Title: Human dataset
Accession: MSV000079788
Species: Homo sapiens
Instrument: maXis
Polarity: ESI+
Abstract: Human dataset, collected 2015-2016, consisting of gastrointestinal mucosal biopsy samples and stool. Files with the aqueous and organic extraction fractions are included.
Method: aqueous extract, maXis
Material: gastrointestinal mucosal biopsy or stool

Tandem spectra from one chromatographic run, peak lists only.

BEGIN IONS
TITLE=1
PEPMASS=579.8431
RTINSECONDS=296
102.066 9
124.080 8
133.085 100
134.089 7
144.076 53
155.098 9
166.088 31
177.111 78
178.116 8
188.102 12
210.115 10
221.138 26
265.164 11
463.247 6
END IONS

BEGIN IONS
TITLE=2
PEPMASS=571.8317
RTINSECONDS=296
102.068 11
120.079 18
124.080 10
129.102 10
131.068 11
133.086 100
134.087 14
144.076 46
155.100 8
166.088 19
175.095 14
177.110 77
188.101 12
221.135 17
END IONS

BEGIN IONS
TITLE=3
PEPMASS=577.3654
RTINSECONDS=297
89.060 8
102.067 17
124.078 16
129.101 15
133.086 100
144.076 37
146.093 10
155.096 10
166.090 35
175.095 8
177.111 79
178.113 12
188.104 11
221.137 13
END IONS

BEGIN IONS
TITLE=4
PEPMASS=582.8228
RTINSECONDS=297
129.102 5
133.085 18
144.076 10
155.097 4
166.089 8
177.112 16
188.104 4
213.089 4
221.139 5
436.220 4
558.009 4
579.818 5
580.316 6
582.822 100
END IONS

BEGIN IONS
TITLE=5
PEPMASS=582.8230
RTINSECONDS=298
102.067 30
110.071 5
111.071 6
124.080 25
131.068 7
133.085 100
146.094 23
155.098 22
175.096 6
177.111 54
178.114 5
199.124 9
221.137 9
582.821 26
END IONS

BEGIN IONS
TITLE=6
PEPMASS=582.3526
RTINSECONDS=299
102.068 37
111.072 10
115.075 4
124.080 43
131.068 7
133.085 100
134.088 11
146.094 23
155.099 20
168.104 8
175.094 7
177.111 57
178.113 5
221.138 9
END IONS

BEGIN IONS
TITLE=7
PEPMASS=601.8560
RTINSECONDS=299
102.066 15
124.079 9
131.069 9
133.085 100
144.076 63
155.098 9
166.090 44
177.111 59
188.102 20
210.115 9
218.098 7
221.137 28
265.164 7
309.188 8
END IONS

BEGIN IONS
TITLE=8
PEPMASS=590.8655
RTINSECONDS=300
102.067 17
124.080 19
131.071 7
133.086 100
134.088 7
144.076 38
146.092 10
155.100 15
166.090 10
177.111 73
178.116 8
210.116 7
221.137 31
589.308 7
END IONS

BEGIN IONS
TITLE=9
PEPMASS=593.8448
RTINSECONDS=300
102.067 17
124.079 10
133.085 100
144.076 54
146.093 7
155.098 10
166.089 32
175.096 7
177.111 100
188.101 18
221.137 30
222.139 7
232.127 7
265.161 9
END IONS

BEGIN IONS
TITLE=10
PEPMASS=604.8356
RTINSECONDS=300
133.086 15
134.088 3
144.077 10
166.088 7
177.110 14
188.100 5
221.137 5
240.111 2
601.328 2
601.824 4
602.324 3
602.828 3
603.321 3
604.835 100
END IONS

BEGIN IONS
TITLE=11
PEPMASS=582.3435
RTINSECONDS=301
102.066 38
103.066 13
117.090 13
120.079 42
124.078 25
129.098 15
133.084 100
146.089 32
155.095 18
169.130 13
177.107 56
199.116 14
233.159 24
558.001 12
END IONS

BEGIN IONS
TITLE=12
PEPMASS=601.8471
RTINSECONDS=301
102.066 23
124.079 19
131.067 6
133.084 100
144.073 21
146.091 20
155.096 24
166.088 7
175.093 9
177.108 52
178.113 6
188.099 18
199.119 13
249.100 7
END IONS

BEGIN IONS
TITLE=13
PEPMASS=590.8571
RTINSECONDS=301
110.070 44
124.079 32
129.099 19
133.084 100
136.072 32
144.074 49
172.111 23
177.108 98
183.146 36
213.086 19
217.131 19
221.134 37
245.126 25
507.273 20
END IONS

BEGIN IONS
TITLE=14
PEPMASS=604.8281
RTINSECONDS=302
102.066 33
115.074 4
124.079 28
131.068 9
133.084 100
134.087 5
146.091 18
155.096 23
168.102 5
177.109 44
178.111 5
199.123 6
221.136 8
604.825 11
END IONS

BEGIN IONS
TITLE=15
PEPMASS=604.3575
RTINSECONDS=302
102.066 43
111.070 9
117.089 5
120.078 4
124.079 36
131.069 6
133.084 100
134.087 8
146.091 21
155.096 18
168.105 4
175.092 7
177.109 40
199.121 5
END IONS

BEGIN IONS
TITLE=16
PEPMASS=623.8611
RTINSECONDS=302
133.084 5
144.074 3
177.109 3
393.963 3
455.980 2
475.986 2
477.981 4
539.997 9
558.007 3
622.021 100
END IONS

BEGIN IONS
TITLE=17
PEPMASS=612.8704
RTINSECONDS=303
102.066 15
124.080 18
131.068 8
133.083 100
134.086 10
144.074 24
146.091 8
155.096 13
166.086 15
175.094 7
177.109 74
188.099 7
221.134 23
611.314 7
END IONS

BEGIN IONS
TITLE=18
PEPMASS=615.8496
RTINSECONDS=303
102.066 18
124.079 13
133.084 100
134.087 12
144.073 57
146.091 9
155.096 13
166.085 25
175.092 11
177.109 85
178.111 10
188.097 11
199.122 11
221.133 24
END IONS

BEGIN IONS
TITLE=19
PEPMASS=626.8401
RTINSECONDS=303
129.100 3
133.084 14
144.074 9
166.087 10
177.108 11
188.099 4
221.133 5
623.023 5
623.330 3
623.836 4
624.023 19
624.333 3
625.025 5
626.839 100
END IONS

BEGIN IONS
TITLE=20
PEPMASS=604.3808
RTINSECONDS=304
102.070 55
110.078 11
111.075 11
120.083 15
124.083 22
129.106 11
133.089 100
136.078 9
155.100 12
168.108 9
177.115 27
187.112 10
215.113 10
221.142 13
END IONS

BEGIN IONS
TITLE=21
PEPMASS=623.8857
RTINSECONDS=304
133.089 2
393.980 2
455.998 2
476.005 2
478.001 4
540.019 12
558.029 3
622.046 100
END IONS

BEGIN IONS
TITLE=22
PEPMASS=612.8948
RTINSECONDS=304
102.071 33
120.083 22
133.089 100
144.083 28
155.102 27
159.092 25
166.091 29
177.115 76
188.107 25
210.117 20
221.144 22
229.124 32
237.126 21
283.181 21
END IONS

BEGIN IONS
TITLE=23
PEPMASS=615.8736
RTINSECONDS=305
102.071 27
110.076 19
124.082 27
129.105 30
133.088 100
136.081 29
144.080 38
155.101 30
171.114 19
177.116 82
183.156 20
233.071 19
244.172 19
270.148 18
END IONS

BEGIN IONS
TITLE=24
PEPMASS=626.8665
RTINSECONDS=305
102.070 34
124.084 38
131.073 5
133.089 100
134.092 6
146.096 24
155.102 22
168.110 7
175.100 7
177.116 46
178.118 5
221.142 9
624.048 22
626.862 6
END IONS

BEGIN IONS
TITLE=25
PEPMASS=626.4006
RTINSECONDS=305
102.071 32
124.085 19
131.074 5
133.090 100
134.092 7
146.098 15
155.104 16
175.102 7
177.117 41
199.131 7
221.144 10
541.026 7
623.053 56
624.054 24
END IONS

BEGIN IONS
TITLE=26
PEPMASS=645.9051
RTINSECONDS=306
124.085 13
133.090 100
134.093 9
144.081 58
155.103 11
166.095 50
175.101 8
177.117 82
178.120 8
188.109 29
210.123 16
221.144 28
265.171 9
309.198 10
END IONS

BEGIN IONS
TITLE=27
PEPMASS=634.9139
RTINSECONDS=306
102.071 20
124.084 13
133.090 100
144.081 29
146.097 7
155.103 16
166.095 17
175.101 8
177.117 67
178.121 6
188.110 9
199.131 6
221.145 18
265.174 6
END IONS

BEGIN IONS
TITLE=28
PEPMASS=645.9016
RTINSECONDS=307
102.071 14
124.084 19
129.105 7
133.090 100
134.093 7
144.081 18
146.098 8
155.103 18
166.094 10
177.117 71
188.108 12
210.121 11
221.143 14
227.110 6
END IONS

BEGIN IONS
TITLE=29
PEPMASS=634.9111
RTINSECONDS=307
102.072 10
124.085 25
129.106 13
131.076 12
133.089 100
136.081 12
144.081 32
155.104 23
175.103 9
177.116 64
199.130 9
217.092 9
221.145 17
265.167 10
END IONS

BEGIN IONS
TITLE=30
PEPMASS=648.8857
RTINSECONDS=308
102.070 35
111.076 7
124.084 33
133.089 100
134.093 9
146.098 17
155.103 23
168.110 6
175.100 7
177.117 54
178.121 6
199.130 5
221.144 10
648.883 13
END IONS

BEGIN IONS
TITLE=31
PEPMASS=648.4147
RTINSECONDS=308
102.071 44
110.075 4
117.095 8
124.084 29
131.075 7
133.090 100
134.094 9
146.098 14
155.104 21
175.102 4
177.118 37
178.121 9
199.130 6
219.128 4
END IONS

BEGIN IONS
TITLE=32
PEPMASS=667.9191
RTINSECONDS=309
102.072 8
133.090 100
134.093 10
144.081 51
155.104 8
166.095 40
175.101 8
177.118 69
178.121 8
188.109 21
210.122 11
221.145 21
265.173 9
622.047 11
END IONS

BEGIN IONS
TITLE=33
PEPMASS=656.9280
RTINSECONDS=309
102.071 19
124.084 13
131.074 9
133.090 100
134.093 14
144.081 22
146.099 8
155.103 16
166.094 12
177.117 82
188.108 15
199.131 7
221.145 25
232.136 7
END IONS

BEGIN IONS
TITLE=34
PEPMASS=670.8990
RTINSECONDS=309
129.106 2
133.091 22
134.093 3
144.082 19
155.102 4
166.095 12
177.118 22
188.109 6
221.145 7
232.136 3
525.300 2
667.385 3
667.889 3
670.898 100
END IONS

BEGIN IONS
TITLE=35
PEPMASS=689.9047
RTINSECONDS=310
117.089 8
124.079 12
133.085 100
144.076 75
155.097 11
166.088 55
175.094 9
177.110 81
178.115 9
188.101 38
210.114 14
221.137 29
232.128 7
265.163 18
END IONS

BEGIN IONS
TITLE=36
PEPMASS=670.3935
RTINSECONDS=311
102.067 28
111.071 6
113.059 4
124.080 35
131.069 6
133.085 100
134.087 10
146.092 20
155.098 22
175.096 7
177.110 49
178.114 5
199.125 6
221.137 10
END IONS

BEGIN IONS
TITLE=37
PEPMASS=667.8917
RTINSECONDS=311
102.067 32
113.060 5
124.079 28
131.068 7
133.085 100
134.088 7
146.094 20
155.097 22
159.099 6
175.094 7
177.111 52
178.114 6
199.123 6
221.137 10
END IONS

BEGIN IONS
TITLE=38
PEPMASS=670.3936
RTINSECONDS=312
102.065 25
117.086 6
124.078 26
133.084 100
134.086 7
146.092 17
155.096 20
168.105 8
177.108 40
178.113 5
199.121 6
221.135 9
622.015 8
623.012 4
END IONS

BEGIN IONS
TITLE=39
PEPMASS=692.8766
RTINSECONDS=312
120.080 4
124.078 5
131.068 3
133.083 27
144.074 15
146.092 4
166.086 8
175.094 3
177.109 24
178.112 3
188.099 6
221.132 8
689.360 3
692.877 100
END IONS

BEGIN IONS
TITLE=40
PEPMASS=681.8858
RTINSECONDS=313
110.068 7
124.078 11
129.100 10
133.083 100
144.074 49
155.095 15
166.086 40
177.108 80
178.112 9
188.100 21
199.121 10
221.132 24
391.184 8
622.017 8
END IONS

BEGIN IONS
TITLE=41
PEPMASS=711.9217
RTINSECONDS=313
124.080 6
133.086 100
134.089 7
144.077 77
155.098 9
166.089 45
177.112 72
188.102 35
210.115 15
221.138 21
232.129 11
254.140 6
265.163 9
309.189 6
END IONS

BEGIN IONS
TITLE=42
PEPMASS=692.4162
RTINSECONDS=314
102.067 30
117.091 5
124.081 29
131.069 8
133.086 100
134.088 6
146.093 20
155.098 24
168.106 6
175.096 7
177.112 46
178.116 6
199.123 10
221.138 9
END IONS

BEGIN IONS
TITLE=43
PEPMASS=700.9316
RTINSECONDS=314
102.067 18
124.080 16
131.069 7
133.085 100
144.077 25
146.093 10
155.098 20
166.089 21
175.096 7
177.112 69
188.102 11
199.125 5
221.137 22
265.165 9
END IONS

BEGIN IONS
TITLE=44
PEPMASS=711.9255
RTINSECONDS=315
102.068 20
117.090 10
124.080 14
129.102 11
133.086 100
144.077 64
155.098 11
166.090 43
177.112 86
178.116 9
188.104 21
199.123 9
210.116 13
221.138 32
END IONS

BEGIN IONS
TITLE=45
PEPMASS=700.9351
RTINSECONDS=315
117.094 9
124.080 16
129.102 19
133.086 100
144.078 31
146.093 15
155.100 11
166.090 22
177.113 69
178.116 10
188.102 13
199.126 12
221.140 12
309.188 9
END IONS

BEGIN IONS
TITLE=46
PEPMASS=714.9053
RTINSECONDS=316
102.068 34
124.080 28
129.102 7
133.086 100
134.089 7
146.094 20
155.099 17
166.090 7
168.107 10
175.097 9
177.113 54
199.123 9
221.138 14
714.905 53
END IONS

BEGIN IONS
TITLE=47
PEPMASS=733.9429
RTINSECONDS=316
124.082 8
131.072 8
133.087 100
144.078 77
155.100 13
166.091 62
175.097 8
177.113 78
178.117 10
188.104 34
210.117 23
221.139 27
232.129 13
265.168 11
END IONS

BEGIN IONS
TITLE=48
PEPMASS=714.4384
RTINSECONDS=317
102.069 25
111.074 7
124.081 38
129.103 14
131.071 7
133.087 100
146.095 22
155.100 26
175.097 9
177.113 58
187.144 8
215.141 8
221.140 14
260.107 7
END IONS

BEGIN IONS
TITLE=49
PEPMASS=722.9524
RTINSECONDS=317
102.069 13
124.082 17
131.072 8
133.087 100
134.090 7
144.078 27
146.095 8
155.099 10
166.091 22
175.098 7
177.113 57
188.104 8
221.140 18
265.165 10
END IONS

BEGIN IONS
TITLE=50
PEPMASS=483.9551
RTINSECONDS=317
102.069 31
124.082 23
133.087 100
144.078 20
146.094 20
155.100 15
166.090 9
177.114 66
221.139 13
349.189 16
375.202 9
393.211 11
437.239 13
481.265 11
END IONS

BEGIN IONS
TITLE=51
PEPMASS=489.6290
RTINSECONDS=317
102.069 38
124.082 13
133.087 100
144.078 43
146.094 30
161.065 11
166.091 24
168.109 11
174.071 16
177.114 69
188.103 13
196.085 14
221.139 16
437.238 14
END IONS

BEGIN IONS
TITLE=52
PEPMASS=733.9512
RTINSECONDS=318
102.069 29
124.083 24
129.104 9
133.089 100
134.090 10
144.079 16
146.097 16
155.102 20
166.093 15
175.099 12
177.115 64
178.119 7
199.128 8
221.143 16
END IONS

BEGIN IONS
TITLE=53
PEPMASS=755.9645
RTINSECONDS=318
124.084 8
131.073 6
133.089 100
134.093 7
144.080 54
155.102 10
166.093 41
175.100 6
177.115 68
188.107 25
210.120 19
221.142 29
232.134 7
254.146 7
END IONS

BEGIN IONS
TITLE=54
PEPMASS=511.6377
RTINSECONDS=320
102.070 31
124.083 39
133.089 100
144.079 28
146.096 20
155.101 11
166.093 19
168.110 7
177.116 68
221.142 13
349.193 10
393.217 10
437.245 8
481.273 8
END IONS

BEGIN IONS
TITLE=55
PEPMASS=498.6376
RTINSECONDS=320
102.070 55
120.085 20
124.083 29
133.088 100
144.079 32
146.097 21
155.102 19
166.096 15
175.102 14
177.116 58
221.143 14
305.162 15
393.216 13
481.275 20
END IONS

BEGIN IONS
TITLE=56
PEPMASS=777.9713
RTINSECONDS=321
129.104 19
133.087 100
144.078 63
155.101 8
166.091 43
177.114 78
187.146 10
188.103 26
201.123 8
210.119 16
221.139 26
232.131 10
260.107 18
265.167 10
END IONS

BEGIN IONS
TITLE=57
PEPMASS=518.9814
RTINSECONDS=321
102.068 22
124.082 17
133.087 100
144.078 44
146.096 9
152.060 16
155.099 8
166.091 24
177.114 60
188.104 13
221.140 20
393.216 9
437.240 8
481.269 8
END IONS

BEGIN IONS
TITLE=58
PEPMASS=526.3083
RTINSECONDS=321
102.069 11
133.087 97
138.034 25
144.078 72
147.039 14
152.059 14
160.048 16
166.091 34
177.114 100
182.060 11
188.104 22
196.086 11
221.141 29
233.072 14
END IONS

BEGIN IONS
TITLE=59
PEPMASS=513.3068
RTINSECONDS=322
102.068 38
124.082 33
133.087 100
144.078 27
146.095 17
155.100 10
166.089 10
177.113 51
190.119 6
221.142 11
349.187 7
393.215 11
437.239 10
481.265 7
END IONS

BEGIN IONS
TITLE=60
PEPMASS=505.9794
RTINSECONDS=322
102.069 52
111.073 4
115.076 3
117.092 3
120.080 3
124.082 28
125.090 3
133.087 100
134.091 8
146.095 16
155.101 10
159.103 6
177.113 39
221.140 4
END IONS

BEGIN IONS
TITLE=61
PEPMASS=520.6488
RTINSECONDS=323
102.068 45
111.073 6
124.081 30
131.072 6
133.086 100
134.090 8
144.077 7
146.094 13
155.099 14
166.090 7
175.097 5
177.113 42
178.116 5
221.138 5
END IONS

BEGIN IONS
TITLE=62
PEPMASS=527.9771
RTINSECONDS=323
102.068 37
124.081 31
133.086 100
144.077 28
146.094 22
155.099 12
166.090 17
177.112 78
221.138 19
349.185 8
393.209 10
437.238 12
481.262 11
525.287 10
END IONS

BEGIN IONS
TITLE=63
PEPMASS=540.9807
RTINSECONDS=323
133.087 100
138.033 13
144.077 82
147.038 13
160.046 14
166.090 53
174.072 12
177.113 88
188.104 22
210.116 18
221.139 19
232.129 13
233.071 10
277.095 14
END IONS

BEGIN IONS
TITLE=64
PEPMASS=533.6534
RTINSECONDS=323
102.068 18
124.081 11
133.086 100
144.077 61
146.095 14
152.060 8
155.099 9
166.090 40
174.072 10
177.113 90
178.115 8
188.103 17
210.116 10
221.140 20
END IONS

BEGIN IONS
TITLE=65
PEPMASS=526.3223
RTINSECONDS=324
102.068 35
124.081 26
133.086 100
144.077 17
146.094 19
155.099 10
166.090 8
168.107 6
177.113 47
178.115 7
221.139 9
349.184 6
393.210 9
437.237 6
END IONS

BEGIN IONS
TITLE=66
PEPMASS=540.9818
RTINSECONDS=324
102.068 25
124.081 26
133.086 100
144.077 39
146.094 13
155.099 11
166.090 27
177.112 67
188.103 15
221.139 25
233.071 9
393.210 9
437.236 9
481.262 9
END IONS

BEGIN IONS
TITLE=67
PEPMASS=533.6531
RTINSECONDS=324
102.068 41
124.081 25
131.068 6
133.086 100
134.090 5
144.077 19
146.094 19
155.100 14
166.090 11
177.112 51
178.114 6
188.104 6
196.085 5
221.137 10
END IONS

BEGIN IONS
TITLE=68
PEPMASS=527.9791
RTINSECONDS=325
102.068 37
124.081 32
133.086 100
144.076 24
146.094 9
155.099 11
166.090 10
177.113 56
190.119 7
221.139 13
349.187 7
393.212 8
481.263 9
525.291 7
END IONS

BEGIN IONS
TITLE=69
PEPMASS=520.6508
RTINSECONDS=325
102.068 45
111.073 16
113.061 8
120.078 8
124.081 26
131.071 9
133.086 100
134.089 9
146.093 42
155.099 17
159.100 12
175.099 10
177.113 42
239.145 9
END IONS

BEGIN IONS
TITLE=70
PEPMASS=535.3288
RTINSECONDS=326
102.068 45
111.074 4
113.059 4
124.081 31
131.071 7
133.087 100
134.090 9
146.094 22
155.100 17
159.103 4
168.107 3
175.097 4
177.113 47
221.138 5
END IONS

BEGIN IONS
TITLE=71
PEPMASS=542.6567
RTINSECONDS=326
102.068 40
124.081 34
133.087 100
144.078 23
146.094 23
155.098 10
166.090 16
177.112 71
221.140 16
349.184 10
393.214 14
437.237 7
481.267 9
525.294 9
END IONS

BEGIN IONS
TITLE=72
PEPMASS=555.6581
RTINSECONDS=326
102.068 23
124.081 17
133.087 100
138.034 10
144.078 59
146.094 11
155.100 18
166.091 37
177.113 89
178.116 10
188.103 19
221.139 21
481.265 9
525.292 10
END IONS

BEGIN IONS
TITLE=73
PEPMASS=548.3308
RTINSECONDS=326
102.068 34
124.081 28
131.069 5
133.087 100
134.090 7
144.078 20
146.095 17
152.060 5
155.100 13
166.091 11
175.096 6
177.113 50
188.104 8
221.139 11
END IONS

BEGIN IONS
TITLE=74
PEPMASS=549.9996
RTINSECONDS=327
102.068 52
111.072 5
117.091 4
124.080 29
131.069 6
133.086 100
134.090 7
144.077 4
146.094 18
155.098 18
175.097 5
177.112 35
178.116 5
221.138 6
END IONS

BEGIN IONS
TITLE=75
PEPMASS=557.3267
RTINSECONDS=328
102.068 31
124.081 30
133.086 100
134.090 6
144.076 31
146.093 20
155.098 11
166.089 15
168.106 9
177.112 56
221.138 17
393.208 8
481.259 8
525.286 6
END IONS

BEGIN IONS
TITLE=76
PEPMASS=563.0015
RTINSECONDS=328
102.068 17
124.080 16
131.066 10
133.086 100
144.076 62
146.093 11
152.059 10
155.099 9
166.089 47
177.112 68
178.114 9
188.103 17
210.115 13
221.137 23
END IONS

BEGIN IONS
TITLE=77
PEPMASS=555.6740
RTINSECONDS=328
102.067 32
124.080 25
133.086 100
134.088 8
144.077 28
146.093 26
166.089 11
168.105 7
177.111 55
178.115 7
221.138 17
349.181 9
393.205 7
437.234 9
END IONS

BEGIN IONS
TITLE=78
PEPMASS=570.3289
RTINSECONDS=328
102.068 18
124.080 18
133.086 100
134.090 10
144.077 62
146.093 16
155.099 11
166.089 34
177.111 77
188.102 16
210.115 11
221.137 22
232.128 9
393.207 10
END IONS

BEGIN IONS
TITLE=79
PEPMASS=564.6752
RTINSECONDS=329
102.068 45
111.072 5
117.091 5
124.081 31
131.071 5
133.086 100
134.090 5
144.077 9
146.094 18
155.099 16
166.090 4
175.097 4
177.112 46
221.139 7
END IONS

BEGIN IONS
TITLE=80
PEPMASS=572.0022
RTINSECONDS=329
102.068 42
124.081 40
133.086 100
144.077 26
146.094 24
155.099 14
166.090 17
168.107 9
175.095 8
177.112 68
188.103 9
221.139 16
393.208 8
437.235 9
END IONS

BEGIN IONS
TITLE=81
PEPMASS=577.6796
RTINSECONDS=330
102.068 14
124.080 17
133.086 100
144.077 52
146.094 14
155.100 11
166.091 31
174.073 8
177.112 86
178.115 8
188.102 17
210.116 11
221.138 28
481.266 8
END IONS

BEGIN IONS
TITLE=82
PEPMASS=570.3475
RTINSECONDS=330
102.068 32
124.081 30
131.070 8
133.086 100
134.089 7
144.077 21
146.094 20
155.099 14
166.089 18
168.107 8
177.112 62
188.102 8
221.139 11
481.262 7
END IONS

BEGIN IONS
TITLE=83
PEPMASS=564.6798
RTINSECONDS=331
102.068 35
111.075 4
115.078 3
124.082 21
131.070 4
133.086 100
134.090 6
146.094 14
155.099 18
159.100 5
164.109 3
177.113 43
178.116 7
221.138 3
END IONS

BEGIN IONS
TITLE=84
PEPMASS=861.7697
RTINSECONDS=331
110.073 60
120.082 47
129.104 29
133.087 33
147.114 52
171.114 29
209.104 62
248.161 68
337.200 86
365.195 78
408.237 37
436.233 86
446.263 100
861.773 88
END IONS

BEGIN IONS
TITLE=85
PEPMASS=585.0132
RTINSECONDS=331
102.068 37
124.081 29
133.086 100
144.078 24
146.095 21
155.099 15
166.091 20
168.107 9
177.113 69
188.103 10
221.140 20
349.186 6
437.240 6
525.291 6
END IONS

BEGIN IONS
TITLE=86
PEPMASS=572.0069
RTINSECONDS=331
102.068 27
124.082 46
133.086 100
134.091 20
144.077 20
146.095 26
166.092 13
177.112 65
178.117 13
190.121 13
221.139 17
393.211 17
507.283 13
525.293 15
END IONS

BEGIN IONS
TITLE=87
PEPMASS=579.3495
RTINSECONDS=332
102.068 45
111.072 4
117.090 4
124.080 36
131.070 6
133.086 100
134.089 8
144.077 5
146.092 15
155.098 16
175.094 5
177.111 37
178.114 6
221.138 8
END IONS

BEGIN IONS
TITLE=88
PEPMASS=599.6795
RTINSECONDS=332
102.067 20
124.080 20
133.085 100
144.076 60
146.093 19
155.099 14
166.090 28
168.106 7
175.094 6
177.112 73
188.102 18
210.115 9
221.137 18
349.178 8
END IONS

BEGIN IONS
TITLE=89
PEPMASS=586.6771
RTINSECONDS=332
102.067 43
124.080 31
131.069 7
133.086 100
134.090 6
144.077 19
146.093 31
155.098 16
166.090 13
177.111 78
188.103 6
221.137 16
437.231 8
558.014 8
END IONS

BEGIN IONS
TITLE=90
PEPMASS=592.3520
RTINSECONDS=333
102.068 45
111.072 7
124.080 33
131.068 6
133.086 100
134.088 6
144.076 13
146.093 25
155.098 19
166.088 9
168.106 7
175.095 8
177.112 52
221.137 13
END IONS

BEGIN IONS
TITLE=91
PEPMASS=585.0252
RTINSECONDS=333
102.067 55
124.080 42
133.086 100
144.076 23
146.092 38
155.099 19
166.088 20
168.108 12
175.092 10
177.112 74
221.138 21
349.180 10
479.248 9
525.291 12
END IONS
